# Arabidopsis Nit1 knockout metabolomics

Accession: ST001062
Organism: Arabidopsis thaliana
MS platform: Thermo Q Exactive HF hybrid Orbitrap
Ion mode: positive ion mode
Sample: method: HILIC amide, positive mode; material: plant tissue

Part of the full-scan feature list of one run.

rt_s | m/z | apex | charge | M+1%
26 | 92.0370 | 1.1e6 | - | -
27 | 118.0653 | 1.8e6 | - | -
27 | 61.0399 | 1.4e6 | - | -
28 | 158.0272 | 4.0e6 | - | -
28 | 118.0653 | 1.8e6 | - | -
29 | 88.0758 | 3.1e6 | - | -
29 | 74.0965 | 7.2e5 | - | -
30 | 74.0965 | 7.4e5 | - | -
31 | 61.0399 | 1.4e6 | - | -
31 | 214.0992 | 6.0e5 | - | -
31 | 118.0652 | 1.8e6 | - | -
31 | 61.0400 | 1.1e6 | - | -
32 | 158.0271 | 5.1e6 | - | -
32 | 214.0802 | 8.6e5 | - | -
32 | 74.0965 | 6.5e5 | - | -
32 | 77.0389 | 5.9e5 | - | -
32 | 163.1330 | 2.4e6 | - | -
33 | 118.0652 | 1.8e6 | - | -
33 | 61.0399 | 1.3e6 | 1 | 2
36 | 92.0370 | 1.0e6 | 1 | 7
36 | 61.0399 | 1.3e6 | - | -
38 | 118.0652 | 1.8e6 | - | -
38 | 61.0399 | 1.4e6 | - | -
38 | 77.0390 | 5.6e5 | 1 | 8
38 | 88.0758 | 3.0e6 | - | -
40 | 130.1593 | 1.4e6 | - | -
40 | 118.0652 | 1.8e6 | - | -
41 | 92.0370 | 1.2e6 | 1 | 7
44 | 118.0652 | 1.9e6 | - | -
45 | 61.0399 | 1.4e6 | - | -
45 | 170.1177 | 3.9e6 | - | -
46 | 61.0400 | 1.3e6 | - | -
47 | 92.0370 | 9.5e5 | - | -
47 | 135.0168 | 1.0e6 | - | -
47 | 368.9828 | 8.2e5 | - | -
48 | 158.0271 | 4.5e6 | - | -
48 | 214.0802 | 6.7e5 | - | -
48 | 370.9797 | 6.7e5 | - | -
48 | 124.0871 | 6.4e5 | - | -
49 | 491.2925 | 7.8e5 | 1 | 28
49 | 88.0758 | 2.9e6 | - | -
50 | 118.0652 | 1.9e6 | - | -
50 | 210.1103 | 6.5e5 | 1 | 12
52 | 610.1847 | 2.0e6 | 1 | 59
52 | 708.5124 | 1.6e6 | 1 | 46
52 | 647.4593 | 1.4e6 | 1 | 44
52 | 684.2036 | 8.8e5 | 1 | 53
52 | 73.7153 | 5.9e5 | - | -
53 | 608.5253 | 1.5e6 | 1 | 41
53 | 130.1591 | 1.5e6 | - | -
53 | 610.5411 | 8.3e5 | 1 | 38
53 | 586.4390 | 7.3e5 | 1 | 36
53 | 702.2142 | 6.2e5 | 1 | 62
53 | 871.5739 | 5.5e5 | 1 | 76
53 | 518.3693 | 2.1e6 | 1 | 26
53 | 391.2847 | 1.2e6 | 1 | 27
53 | 371.3159 | 9.9e5 | 1 | 19
53 | 419.3159 | 9.1e5 | 1 | 25
53 | 628.1951 | 7.6e5 | 1 | 54
54 | 554.1766 | 7.4e5 | 1 | 54
54 | 371.1015 | 7.2e5 | 1 | 31
54 | 404.3376 | 7.2e5 | - | -
54 | 381.2615 | 6.3e5 | - | -
54 | 149.0235 | 3.8e6 | 1 | 7
54 | 369.2252 | 2.6e6 | 1 | 20
54 | 155.0704 | 2.4e6 | 1 | 10
54 | 392.3011 | 1.9e6 | 1 | 20
54 | 205.0862 | 1.2e6 | - | -
54 | 259.1908 | 1.1e6 | 1 | 16
54 | 229.1438 | 1.0e6 | - | -
54 | 273.1699 | 7.3e5 | - | -
54 | 111.0442 | 5.2e5 | - | -
55 | 158.0272 | 3.6e6 | - | -
55 | 607.2922 | 1.8e6 | 1 | 43
55 | 229.1801 | 1.6e6 | - | -
55 | 231.1593 | 1.1e6 | - | -
55 | 313.1438 | 7.0e5 | - | -
55 | 248.0531 | 6.6e5 | - | -
55 | 269.2479 | 6.4e5 | 1 | 23
55 | 246.2067 | 6.1e5 | - | -
55 | 227.2008 | 2.1e6 | 1 | 12
55 | 130.1592 | 1.6e6 | - | -
55 | 399.2512 | 1.1e6 | - | -
55 | 186.1313 | 7.9e5 | - | -
55 | 244.2274 | 7.0e5 | - | -
55 | 291.2322 | 6.8e5 | - | -
55 | 267.1724 | 1.5e6 | - | -
56 | 340.2486 | 8.8e5 | - | -
56 | 260.1859 | 5.9e5 | - | -
56 | 253.1801 | 5.9e5 | - | -
56 | 568.4279 | 5.8e5 | - | -
56 | 246.1703 | 5.5e5 | - | -
56 | 277.1282 | 7.9e5 | - | -
56 | 146.0635 | 7.7e5 | - | -
56 | 230.1754 | 6.9e5 | - | -
57 | 318.1097 | 2.8e6 | 1 | 17
57 | 675.6769 | 2.8e6 | 1 | 50
57 | 208.1699 | 2.6e6 | 1 | 9
57 | 364.1152 | 2.5e6 | 1 | 19
57 | 209.1539 | 1.9e6 | 1 | 11
57 | 348.1202 | 1.1e6 | 1 | 20
57 | 218.1212 | 1.1e6 | - | -
57 | 408.3089 | 1.0e6 | 1 | 24
57 | 209.1778 | 9.5e5 | - | -
57 | 191.1432 | 8.9e5 | - | -
57 | 254.2117 | 7.5e5 | - | -
57 | 181.1224 | 7.4e5 | - | -
57 | 173.1327 | 6.8e5 | - | -
57 | 336.3264 | 6.7e5 | 1 | 24
57 | 84.5836 | 6.1e5 | - | -
57 | 289.1339 | 5.1e5 | - | -
57 | 187.1265 | 4.5e6 | - | -
57 | 169.1225 | 3.8e6 | 1 | 11
57 | 158.0272 | 3.4e6 | - | -
57 | 160.0758 | 1.7e6 | - | -
57 | 310.3108 | 1.2e6 | 1 | 20
57 | 247.2270 | 9.9e5 | - | -
57 | 210.1103 | 8.5e5 | 1 | 14
57 | 264.2536 | 8.0e5 | - | -
57 | 221.1321 | 6.3e5 | - | -
57 | 227.1279 | 5.8e5 | - | -
57 | 236.0920 | 5.7e5 | - | -
57 | 211.1332 | 5.7e5 | - | -
57 | 95.0493 | 5.4e5 | - | -
58 | 291.1021 | 2.2e6 | 1 | 12
58 | 220.0971 | 1.5e6 | - | -
58 | 176.0708 | 1.1e6 | - | -
58 | 192.1385 | 1.1e6 | - | -
58 | 354.3372 | 7.1e5 | - | -
58 | 167.1069 | 6.3e5 | - | -
58 | 202.1440 | 6.0e5 | - | -
58 | 163.0755 | 4.9e6 | 1 | 9
58 | 256.1546 | 1.0e6 | 1 | 17
58 | 172.1334 | 9.3e5 | - | -
58 | 242.1390 | 8.1e5 | - | -
58 | 306.1915 | 8.0e5 | - | -
58 | 308.2072 | 7.3e5 | - | -
58 | 153.0911 | 6.7e5 | 1 | 11
58 | 273.1701 | 5.5e5 | - | -
58 | 299.2585 | 5.4e5 | - | -
59 | 332.2800 | 4.1e6 | 1 | 19
59 | 191.1796 | 1.9e6 | 1 | 15
59 | 217.1073 | 1.9e6 | - | -
59 | 205.0975 | 1.5e6 | - | -
59 | 234.1339 | 9.1e5 | - | -
59 | 274.2016 | 8.6e5 | - | -
59 | 135.1169 | 8.1e5 | - | -
59 | 179.0639 | 7.1e5 | - | -
59 | 183.0783 | 6.2e5 | - | -
59 | 169.0861 | 5.9e5 | - | -
59 | 130.0653 | 2.0e6 | 1 | 10
59 | 376.3062 | 1.8e6 | 1 | 20
59 | 420.1781 | 7.4e5 | - | -
59 | 126.0374 | 5.5e5 | - | -
60 | 153.1275 | 1.8e6 | - | -
60 | 422.3745 | 1.3e6 | 1 | 30
60 | 73.0648 | 1.3e6 | - | -
60 | 197.1174 | 7.4e5 | 1 | 12
60 | 191.0817 | 7.3e5 | - | -
60 | 171.1381 | 6.9e5 | - | -
60 | 390.1673 | 6.7e5 | - | -
60 | 153.0547 | 6.5e5 | - | -
60 | 201.0660 | 7.0e5 | - | -
60 | 228.0868 | 5.6e5 | - | -
61 | 258.1339 | 2.1e6 | 1 | 13
61 | 116.0530 | 1.7e6 | - | -
61 | 256.2273 | 1.3e6 | 1 | 10
61 | 289.2529 | 1.3e6 | 1 | 19
61 | 117.0911 | 1.2e6 | - | -
61 | 225.9781 | 1.1e6 | - | -
61 | 600.4175 | 1.0e6 | 1 | 53
61 | 189.1487 | 9.4e5 | - | -
61 | 554.5148 | 9.2e5 | 1 | 44
61 | 252.2171 | 8.2e5 | - | -
61 | 124.0871 | 7.9e5 | - | -
61 | 164.0563 | 7.2e5 | - | -
61 | 107.0703 | 6.5e5 | 1 | 8
61 | 161.0710 | 6.3e5 | - | -
61 | 227.9764 | 5.3e5 | - | -
61 | 149.0599 | 2.6e6 | - | -
61 | 201.0483 | 2.0e6 | - | -
61 | 211.0967 | 2.0e6 | - | -
61 | 183.0654 | 7.4e5 | - | -
61 | 233.0787 | 7.4e5 | - | -
61 | 421.1333 | 6.9e5 | 1 | 24
61 | 221.0923 | 6.0e5 | - | -
61 | 136.0758 | 5.8e5 | - | -
62 | 180.1596 | 3.4e6 | 1 | 6
62 | 250.1780 | 1.1e6 | - | -
62 | 391.1227 | 1.0e6 | 1 | 19
62 | 89.0598 | 8.5e5 | - | -
62 | 432.2383 | 5.3e5 | 1 | 24
62 | 88.0758 | 2.8e6 | - | -
62 | 211.1696 | 9.6e5 | - | -
62 | 273.2540 | 8.9e5 | 1 | 13
62 | 193.1590 | 7.2e5 | - | -
62 | 447.1337 | 5.9e5 | - | -
62 | 318.1240 | 5.3e5 | - | -
63 | 204.1419 | 4.3e6 | - | -
63 | 187.1153 | 2.4e6 | - | -
63 | 146.0602 | 2.1e6 | 1 | 8
63 | 223.0603 | 2.1e6 | - | -
63 | 284.1859 | 7.6e5 | - | -
63 | 214.1802 | 4.8e6 | 1 | 14
63 | 363.1598 | 2.0e6 | - | -
63 | 166.1440 | 1.9e6 | - | -
63 | 221.0747 | 1.8e6 | - | -
63 | 183.1018 | 1.6e6 | - | -
63 | 203.0817 | 1.5e6 | - | -
63 | 364.1656 | 1.2e6 | - | -
63 | 220.1085 | 8.7e5 | - | -
64 | 236.0923 | 4.6e6 | 1 | 13
64 | 176.0708 | 2.6e6 | - | -
64 | 200.1650 | 1.3e6 | - | -
64 | 213.1600 | 1.3e6 | - | -
64 | 190.1262 | 1.1e6 | 1 | 23
64 | 99.0554 | 5.9e5 | - | -
64 | 235.1367 | 1.9e6 | - | -
64 | 206.0811 | 1.6e6 | - | -
64 | 95.0856 | 6.6e5 | - | -
65 | 118.0653 | 2.4e6 | - | -
65 | 198.6735 | 1.9e6 | - | -
65 | 96.0809 | 9.3e5 | - | -
65 | 121.1013 | 7.6e5 | - | -
65 | 203.6867 | 6.1e5 | - | -
65 | 246.1636 | 5.4e5 | - | -
65 | 69.0703 | 5.4e5 | - | -
65 | 200.5831 | 5.4e5 | - | -
65 | 425.2269 | 4.1e6 | - | -
65 | 403.2452 | 3.7e6 | - | -
65 | 251.1859 | 2.0e6 | - | -
65 | 201.3396 | 1.8e6 | - | -
65 | 260.1796 | 1.4e6 | - | -
65 | 187.1024 | 1.3e6 | - | -
65 | 63.9984 | 1.0e6 | - | -
65 | 91.0544 | 8.7e5 | - | -
65 | 240.0820 | 8.5e5 | - | -
65 | 275.2156 | 7.9e5 | - | -
65 | 63.9972 | 6.3e5 | - | -
65 | 93.0701 | 5.8e5 | - | -
65 | 82.0654 | 5.8e5 | - | -
66 | 237.0698 | 1.4e6 | - | -
66 | 391.1227 | 1.8e6 | - | -
66 | 135.1017 | 1.7e6 | - | -
66 | 131.0605 | 1.3e6 | - | -
66 | 173.0712 | 6.4e5 | - | -
67 | 119.0527 | 4.2e6 | - | -
67 | 179.0350 | 2.6e6 | - | -
67 | 210.0927 | 2.3e6 | - | -
67 | 361.1120 | 1.6e6 | 1 | 27
67 | 71.9905 | 1.4e6 | - | -
67 | 355.0641 | 1.0e6 | - | -
67 | 233.1685 | 4.5e6 | 1 | 13
67 | 124.1123 | 3.9e6 | 1 | 5
67 | 172.1334 | 3.1e6 | - | -
67 | 189.1099 | 1.9e6 | - | -
67 | 223.0938 | 1.5e6 | - | -
67 | 231.0937 | 5.9e5 | - | -
67 | 197.0810 | 5.7e5 | - | -
67 | 117.1024 | 5.1e5 | - | -
67 | 88.0758 | 2.9e6 | - | -
67 | 105.0370 | 8.9e5 | - | -
67 | 145.0684 | 7.9e5 | - | -
67 | 607.2920 | 6.8e5 | - | -
67 | 109.1013 | 6.5e5 | - | -
67 | 390.1671 | 6.0e5 | - | -
67 | 166.0158 | 5.2e5 | - | -
68 | 94.0653 | 1.5e6 | - | -
68 | 269.1751 | 7.7e5 | - | -
68 | 108.0558 | 7.6e5 | - | -
68 | 111.1170 | 7.1e5 | - | -
68 | 203.0818 | 7.1e5 | - | -
68 | 136.0759 | 6.4e5 | - | -
68 | 286.2017 | 5.7e5 | - | -
68 | 180.0690 | 2.8e6 | - | -
68 | 159.1129 | 6.2e5 | - | -
68 | 483.3768 | 6.1e5 | 2 | 54
69 | 219.1529 | 9.5e5 | - | -
69 | 196.0769 | 9.0e5 | - | -
69 | 364.1658 | 6.2e5 | - | -
69 | 87.0265 | 2.4e6 | - | -
69 | 130.0653 | 1.7e6 | - | -
69 | 144.9824 | 1.6e6 | - | -
69 | 110.0966 | 9.1e5 | - | -
69 | 217.0975 | 8.0e5 | - | -
69 | 83.0493 | 6.9e5 | - | -
69 | 132.0521 | 5.8e5 | - | -
69 | 175.0944 | 5.6e5 | - | -
70 | 334.1554 | 3.3e6 | 1 | 20
70 | 193.1437 | 2.5e6 | - | -
70 | 304.1448 | 2.1e6 | 1 | 21
70 | 505.3900 | 7.7e5 | 2 | 52
70 | 158.1178 | 6.0e5 | - | -
70 | 559.1928 | 2.8e6 | - | -
70 | 170.1178 | 2.7e6 | 1 | 11
70 | 138.1126 | 1.9e6 | - | -
70 | 188.1283 | 1.5e6 | 1 | 11
70 | 193.0896 | 1.2e6 | - | -
70 | 89.0598 | 8.3e5 | - | -
70 | 350.0997 | 7.9e5 | - | -
70 | 210.1703 | 7.0e5 | - | -
70 | 146.9804 | 6.8e5 | - | -
70 | 83.0605 | 6.0e5 | - | -
70 | 210.1103 | 5.5e5 | - | -
70 | 177.0946 | 3.2e6 | 1 | 7
70 | 216.1960 | 2.3e6 | - | -
70 | 542.1663 | 1.5e6 | - | -
70 | 527.4033 | 5.7e5 | - | -
71 | 96.0808 | 4.7e6 | 1 | 7
71 | 97.0762 | 8.5e5 | - | -
71 | 165.1125 | 7.9e5 | - | -
71 | 195.1242 | 4.9e6 | 1 | 9
71 | 182.0613 | 2.9e6 | - | -
71 | 115.0578 | 2.3e6 | 1 | 8
71 | 177.1057 | 2.1e6 | - | -
71 | 465.1663 | 1.9e6 | 1 | 26
71 | 143.0527 | 1.7e6 | - | -
71 | 154.1230 | 1.2e6 | - | -
71 | 319.1512 | 1.0e6 | - | -
71 | 112.0758 | 1.0e6 | - | -
71 | 458.3219 | 8.3e5 | 2 | 51
71 | 364.1660 | 7.6e5 | 1 | 19
71 | 387.1441 | 7.5e5 | - | -
71 | 293.0813 | 6.6e5 | - | -
71 | 186.1128 | 6.6e5 | - | -
72 | 88.0758 | 4.5e6 | - | -
72 | 275.1250 | 4.2e6 | 1 | 15
72 | 126.0915 | 1.8e6 | - | -
72 | 549.4161 | 1.1e6 | 2 | 37
72 | 430.0983 | 5.4e5 | - | -
72 | 102.1279 | 3.8e6 | - | -
72 | 130.1592 | 1.6e6 | - | -
72 | 119.0527 | 1.0e6 | - | -
72 | 123.1170 | 8.5e5 | - | -
72 | 169.1225 | 5.4e5 | - | -
73 | 158.0964 | 2.2e6 | - | -
73 | 336.1081 | 1.5e6 | - | -
73 | 146.5489 | 1.3e6 | - | -
73 | 243.0744 | 1.0e6 | - | -
73 | 62.9902 | 8.3e5 | - | -
73 | 184.0196 | 8.2e5 | - | -
73 | 70.0653 | 6.9e5 | - | -
73 | 85.0108 | 2.6e6 | - | -
73 | 117.0370 | 2.1e6 | - | -
73 | 75.0264 | 1.9e6 | - | -
73 | 65.0059 | 1.9e6 | - | -
73 | 81.0336 | 1.6e6 | - | -
73 | 219.1051 | 1.3e6 | - | -
73 | 447.3472 | 1.3e6 | - | -
73 | 189.0661 | 1.3e6 | - | -
73 | 104.0166 | 9.5e5 | - | -
74 | 63.9982 | 3.2e6 | - | -
74 | 82.0652 | 2.9e6 | - | -
74 | 145.1216 | 1.5e6 | - | -
74 | 143.9506 | 1.4e6 | - | -
74 | 148.2231 | 1.3e6 | - | -
74 | 313.1018 | 1.1e6 | - | -
75 | 149.0743 | 1.8e6 | - | -
75 | 495.1770 | 1.7e6 | 1 | 35
75 | 320.1418 | 1.6e6 | - | -
75 | 482.1926 | 9.6e5 | - | -
76 | 465.1660 | 3.4e6 | 1 | 20
76 | 152.1284 | 1.9e6 | - | -
76 | 135.1017 | 1.7e6 | - | -
76 | 409.1874 | 1.7e6 | - | -
76 | 250.1553 | 1.5e6 | - | -
76 | 158.0601 | 1.4e6 | - | -
76 | 157.0837 | 1.0e6 | - | -
76 | 615.4555 | 8.6e5 | 2 | 68
76 | 227.0792 | 7.6e5 | - | -
76 | 206.0949 | 7.4e5 | - | -
76 | 117.0911 | 7.3e5 | - | -
76 | 220.1449 | 7.1e5 | - | -
76 | 579.4270 | 6.0e5 | - | -
76 | 188.0708 | 9.2e5 | - | -
76 | 797.5180 | 6.1e5 | - | -
76 | 179.1280 | 6.0e5 | - | -
77 | 380.1102 | 2.0e6 | 1 | 23
77 | 512.1556 | 2.0e6 | 1 | 33
77 | 334.1045 | 1.9e6 | - | -
77 | 769.4868 | 2.3e6 | 1 | 47
77 | 335.2584 | 1.4e6 | - | -
77 | 637.4692 | 1.4e6 | 2 | 77
77 | 92.0370 | 1.3e6 | - | -
77 | 84.9459 | 1.2e6 | - | -
77 | 435.1556 | 1.2e6 | 1 | 34
77 | 225.1852 | 1.1e6 | - | -
77 | 601.4406 | 1.1e6 | - | -
77 | 307.2272 | 1.1e6 | - | -
77 | 138.0551 | 1.0e6 | - | -
77 | 85.0574 | 5.6e5 | - | -
77 | 84.9475 | 5.3e5 | - | -
78 | 166.0501 | 6.6e5 | - | -
78 | 227.1756 | 1.7e6 | - | -
78 | 74.0602 | 1.3e6 | - | -
78 | 259.1478 | 7.4e5 | - | -
78 | 364.1152 | 6.9e5 | - | -
78 | 214.1019 | 5.7e5 | - | -
79 | 191.0817 | 3.4e6 | 1 | 12
79 | 218.1212 | 9.0e5 | - | -
